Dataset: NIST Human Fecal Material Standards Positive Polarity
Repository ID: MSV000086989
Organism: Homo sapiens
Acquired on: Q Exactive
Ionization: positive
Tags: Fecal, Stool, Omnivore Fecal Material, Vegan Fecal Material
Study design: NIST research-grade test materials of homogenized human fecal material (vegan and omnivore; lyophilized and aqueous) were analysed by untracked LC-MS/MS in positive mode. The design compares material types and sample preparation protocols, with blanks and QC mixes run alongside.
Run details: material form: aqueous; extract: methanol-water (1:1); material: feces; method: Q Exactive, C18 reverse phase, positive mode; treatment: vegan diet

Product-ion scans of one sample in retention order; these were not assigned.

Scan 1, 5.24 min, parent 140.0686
56.9428[9]
72.9375[16]
74.0968[56]
90.9478[8]
111.9685[5]
112.9670[4]
113.9640[54]
114.0892[3]
116.9722[7]
131.9746[5]
140.0686[100]

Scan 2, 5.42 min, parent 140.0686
56.9428[10]
72.9375[16]
74.0968[57]
75.1001[3]
90.9478[8]
97.9689[2]
111.9686[4]
112.9670[4]
113.9640[45]
114.0892[3]
116.9722[7]
131.9747[6]
140.0687[100]

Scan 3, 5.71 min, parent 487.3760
81.0701[4]
90.9767[22]
421.2693[100]
487.3759[77]

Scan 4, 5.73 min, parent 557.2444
89.0599[4]
90.9767[75]
91.8880[5]
158.9644[6]
421.2695[100]
422.2732[26]
423.2739[4]
489.2567[25]
490.2587[5]
557.2426[7]

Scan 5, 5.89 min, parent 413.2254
83.0494[4]
151.0757[13]
345.2381[100]
346.2414[23]

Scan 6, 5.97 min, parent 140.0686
56.9427[7]
72.9375[15]
74.0968[56]
75.1001[3]
90.9478[6]
97.9688[2]
111.9686[4]
112.9670[4]
113.9640[40]
114.0893[3]
116.9721[9]
117.9458[3]
131.9746[4]
140.0686[100]

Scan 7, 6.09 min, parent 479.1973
165.0914[27]
343.2224[100]
344.2257[20]

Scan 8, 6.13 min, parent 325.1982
83.0858[7]
90.0914[10]
93.0703[4]
97.1013[5]
102.1151[5]
108.1323[5]
117.1085[4]
186.1107[5]
189.2286[5]
325.1988[100]

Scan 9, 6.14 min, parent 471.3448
64.9778[37]
200.9528[42]
321.2767[10]
471.3448[100]

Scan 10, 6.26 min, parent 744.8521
64.9778[62]
158.9643[6]
200.9530[100]
226.9524[6]
313.3545[4]
336.9274[20]
361.1755[4]
580.8640[4]
644.6597[4]
692.3696[4]
737.3684[4]

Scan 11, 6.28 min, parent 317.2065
57.0704[5]
62.9823[4]
63.9585[4]
68.9377[4]
69.0703[6]
71.0859[9]
81.0701[6]
95.0856[6]
97.1013[7]
109.1015[8]
129.8831[4]
136.0545[4]
278.1926[5]
281.1224[5]
315.3589[4]
317.2067[100]

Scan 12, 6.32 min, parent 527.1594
90.9768[12]
158.9641[7]
323.1962[100]
324.1994[27]
391.1834[6]
459.1711[4]

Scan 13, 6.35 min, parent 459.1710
90.9768[12]
165.0914[8]
323.1961[100]
324.1996[17]
393.2619[6]

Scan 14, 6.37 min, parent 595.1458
90.9768[25]
158.9641[7]
323.1963[100]
324.1996[19]
391.1828[7]
459.1710[4]

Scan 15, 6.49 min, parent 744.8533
64.9778[50]
90.9769[4]
126.8391[4]
200.9529[100]
226.9521[5]
336.9281[13]
404.9151[8]
675.8534[4]

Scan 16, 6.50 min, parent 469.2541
125.0214[8]
128.9539[4]
145.8415[5]
161.0157[4]
401.2667[100]
402.2694[24]
422.0912[4]

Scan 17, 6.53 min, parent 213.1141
54.9229[2]
60.0449[2]
83.0858[3]
88.0758[7]
110.1358[3]
111.8834[3]
129.0481[3]
139.1126[3]
145.0434[6]
175.0736[3]
180.8254[3]
195.1322[3]
213.1140[100]

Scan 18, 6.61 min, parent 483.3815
64.9778[8]
89.0598[5]
91.8871[5]
91.8895[3]
119.9638[2]
127.8558[2]
160.8402[2]
172.0776[3]
194.1281[3]
303.8493[3]
321.2766[5]
385.7897[3]
483.3806[100]

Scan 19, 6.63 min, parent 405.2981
64.9779[2]
70.0656[2]
84.0634[2]
90.0637[2]
91.8868[2]
91.8891[3]
125.0969[2]
126.9852[2]
127.1124[2]
128.9771[2]
135.0984[2]
149.0236[2]
203.0511[2]
235.9059[2]
266.2847[2]
405.2982[100]

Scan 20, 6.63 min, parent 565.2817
73.0037[4]
81.0275[5]
89.0598[10]
90.9768[48]
91.8880[6]
110.1285[4]
115.1466[4]
158.9642[48]
168.8982[6]
226.9517[65]
310.3114[10]
328.9304[5]
345.0328[5]
385.3656[5]
389.9298[5]
392.4164[5]
408.1632[5]
465.5333[6]
479.2418[5]
508.2446[6]
555.7826[5]
565.2816[100]

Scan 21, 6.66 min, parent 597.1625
90.9768[24]
158.9644[9]
226.9517[7]
325.2119[100]
326.2151[18]
393.1991[7]

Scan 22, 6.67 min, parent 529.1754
90.9768[17]
158.9644[5]
197.0814[9]
325.2118[100]
326.2156[23]
393.2000[11]

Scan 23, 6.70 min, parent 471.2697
64.9779[34]
90.9768[8]
200.9529[26]
403.2823[100]
404.2858[29]

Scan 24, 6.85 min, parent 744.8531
64.9779[61]
91.8881[8]
200.9529[100]
336.9279[24]
404.9153[4]

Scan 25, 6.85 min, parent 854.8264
64.9778[22]
90.9769[7]
126.9194[6]
139.0441[7]
174.9534[100]
181.1059[7]
183.1780[6]
200.9531[52]
215.8010[6]
226.9515[10]
242.9408[20]
268.9688[7]
309.2599[6]
310.9279[51]
336.9270[7]
378.9158[37]
406.2049[7]
445.2668[7]
446.9015[9]
480.1833[8]
486.7542[9]
593.1345[7]

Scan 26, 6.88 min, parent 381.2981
73.9462[4]
91.8869[8]
91.8896[8]
95.0493[7]
95.0858[5]
107.1291[3]
113.0598[11]
123.0936[3]
129.0481[5]
138.8551[4]
145.0436[4]
208.7569[4]
228.2504[4]
381.2982[100]

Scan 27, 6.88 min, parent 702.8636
90.9768[58]
158.9643[65]
226.9518[100]
362.9268[15]

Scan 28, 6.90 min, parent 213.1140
60.0179[2]
70.0284[2]
70.0673[2]
88.0758[7]
91.8879[7]
100.1123[2]
123.0810[3]
129.0482[4]
145.0431[5]
147.0387[4]
195.1318[3]
197.1113[3]
213.1140[100]

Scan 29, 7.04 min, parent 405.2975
64.9778[23]
69.9922[4]
125.0212[7]
125.8518[5]
146.9900[4]
149.9800[4]
200.9528[10]
232.1410[4]
275.7350[5]
294.8601[5]
360.3241[41]
361.3283[7]
375.6989[4]
405.2979[100]

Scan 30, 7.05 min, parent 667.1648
59.0496[9]
89.9906[5]
90.9767[54]
91.8882[14]
109.0637[5]
110.1196[5]
137.9563[6]
158.9644[21]
220.7900[5]
226.9514[21]
312.2216[6]
327.2273[100]
328.2308[23]
395.2156[12]
463.2015[39]
526.6224[6]
654.0828[6]
